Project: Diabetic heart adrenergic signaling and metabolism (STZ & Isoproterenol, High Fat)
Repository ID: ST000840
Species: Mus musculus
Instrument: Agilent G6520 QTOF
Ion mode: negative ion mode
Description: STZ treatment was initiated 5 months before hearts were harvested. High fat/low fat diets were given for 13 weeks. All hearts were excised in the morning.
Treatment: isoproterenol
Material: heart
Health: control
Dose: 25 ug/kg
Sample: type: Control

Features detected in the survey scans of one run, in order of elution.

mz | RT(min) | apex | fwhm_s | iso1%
233.031 | 30.66 | 8.5e2 | 10 | -
768.498 | 30.67 | 2.9e3 | 132 | -
285.085 | 30.67 | 1.0e3 | 73 | -
892.456 | 30.69 | 1.1e3 | 10 | 59
284.250 | 30.71 | 9.2e2 | 12 | -
701.463 | 30.71 | 9.1e2 | 68 | -
281.233 | 30.72 | 2.0e3 | 218 | -
848.539 | 30.72 | 1.0e3 | 8 | -
938.961 | 30.72 | 1.0e3 | 174 | -
805.451 | 30.74 | 1.1e3 | 21 | -
208.059 | 30.74 | 9.3e2 | 39 | -
695.437 | 30.76 | 9.0e2 | 33 | -
479.153 | 30.76 | 8.3e2 | 56 | -
809.548 | 30.79 | 8.3e2 | 29 | -
732.502 | 30.81 | 1.4e3 | 62 | -
247.034 | 30.81 | 9.1e2 | 10 | -
848.527 | 30.86 | 1.1e3 | 29 | -
991.915 | 30.86 | 9.6e2 | 92 | -
805.448 | 30.87 | 9.3e2 | 35 | -
407.134 | 30.90 | 9.6e2 | 14 | -
804.443 | 30.94 | 1.7e3 | 62 | -
233.031 | 30.94 | 9.0e2 | 12 | -
275.090 | 30.95 | 8.4e2 | 22 | -
792.540 | 30.99 | 2.9e3 | 132 | -
327.216 | 30.99 | 2.5e3 | 104 | -
592.542 | 31.00 | 1.7e3 | 126 | -
259.905 | 31.00 | 8.1e2 | 17 | -
711.911 | 31.00 | 8.1e2 | 84 | -
211.065 | 31.02 | 1.5e3 | 10 | -
331.253 | 31.04 | 1.5e3 | 6 | -
830.463 | 31.04 | 1.4e3 | 81 | -
233.027 | 31.05 | 9.7e2 | 15 | -
257.912 | 31.07 | 8.8e2 | 22 | -
146.018 | 31.09 | 1.1e3 | 186 | -
136.927 | 31.09 | 1.0e3 | 95 | -
701.469 | 31.09 | 9.8e2 | 52 | -
699.467 | 31.10 | 3.9e3 | 222 | -
873.541 | 31.10 | 8.7e2 | 23 | -
407.138 | 31.14 | 1.2e3 | 91 | -
755.464 | 31.14 | 8.3e2 | 28 | -
233.034 | 31.14 | 8.2e2 | 7 | -
793.543 | 31.15 | 1.7e3 | 129 | -
600.210 | 31.15 | 1.3e3 | 59 | -
465.109 | 31.17 | 1.2e3 | 37 | -
831.465 | 31.17 | 8.1e2 | 80 | 84
211.067 | 31.19 | 1.7e3 | 218 | -
715.483 | 31.20 | 4.2e3 | 46 | 34
285.081 | 31.20 | 1.2e3 | 17 | -
828.955 | 31.20 | 8.1e2 | 10 | -
479.153 | 31.22 | 8.3e2 | 19 | 36
825.571 | 31.24 | 1.4e3 | 37 | -
443.110 | 31.24 | 1.1e3 | 58 | -
770.502 | 31.25 | 1.3e3 | 133 | -
227.188 | 31.25 | 1.0e3 | 68 | -
232.989 | 31.29 | 8.5e2 | 13 | -
759.539 | 31.30 | 1.3e3 | 87 | -
257.910 | 31.32 | 8.8e2 | 17 | -
744.523 | 31.34 | 1.3e3 | 107 | -
1121.979 | 31.34 | 8.9e2 | 270 | -
285.086 | 31.35 | 1.1e3 | 22 | -
810.512 | 31.35 | 9.3e2 | 40 | -
826.566 | 31.35 | 8.8e2 | 40 | -
233.032 | 31.35 | 8.3e2 | 8 | -
247.032 | 31.39 | 8.2e2 | 10 | -
796.518 | 31.40 | 3.0e3 | 134 | 47
700.471 | 31.42 | 2.2e3 | 195 | -
959.940 | 31.44 | 1.1e3 | 55 | -
760.509 | 31.44 | 8.1e2 | 10 | -
819.560 | 31.45 | 3.2e3 | 113 | -
247.029 | 31.45 | 9.9e2 | 9 | -
778.505 | 31.47 | 2.8e3 | 58 | -
825.567 | 31.47 | 1.2e3 | 48 | -
465.110 | 31.49 | 9.7e2 | 11 | -
600.209 | 31.50 | 1.2e3 | 131 | -
798.501 | 31.50 | 9.9e2 | 40 | 54
789.493 | 31.52 | 8.8e2 | 10 | -
755.461 | 31.53 | 9.8e2 | 38 | -
233.029 | 31.57 | 1.0e3 | 14 | -
695.435 | 31.57 | 8.2e2 | 45 | 44
758.537 | 31.58 | 2.4e3 | 135 | -
284.253 | 31.58 | 1.2e3 | 122 | -
198.940 | 31.58 | 1.1e3 | 22 | -
208.058 | 31.58 | 9.8e2 | 97 | -
779.505 | 31.58 | 9.3e2 | 11 | -
247.034 | 31.58 | 9.3e2 | 10 | -
257.912 | 31.58 | 8.1e2 | 17 | -
479.157 | 31.60 | 8.4e2 | 23 | 48
808.546 | 31.65 | 2.4e3 | 89 | -
759.533 | 31.65 | 1.1e3 | 14 | -
285.082 | 31.67 | 1.0e3 | 28 | -
803.518 | 31.67 | 9.9e2 | 20 | -
728.498 | 31.68 | 9.5e2 | 161 | -
701.476 | 31.68 | 9.2e2 | 28 | -
519.090 | 31.68 | 8.2e2 | 23 | -
784.550 | 31.70 | 1.2e3 | 26 | -
227.186 | 31.70 | 1.1e3 | 15 | -
872.555 | 31.75 | 3.6e3 | 102 | -
256.222 | 31.75 | 1.1e3 | 74 | -
781.469 | 31.75 | 9.4e2 | 65 | -
892.552 | 31.75 | 8.2e2 | 10 | -
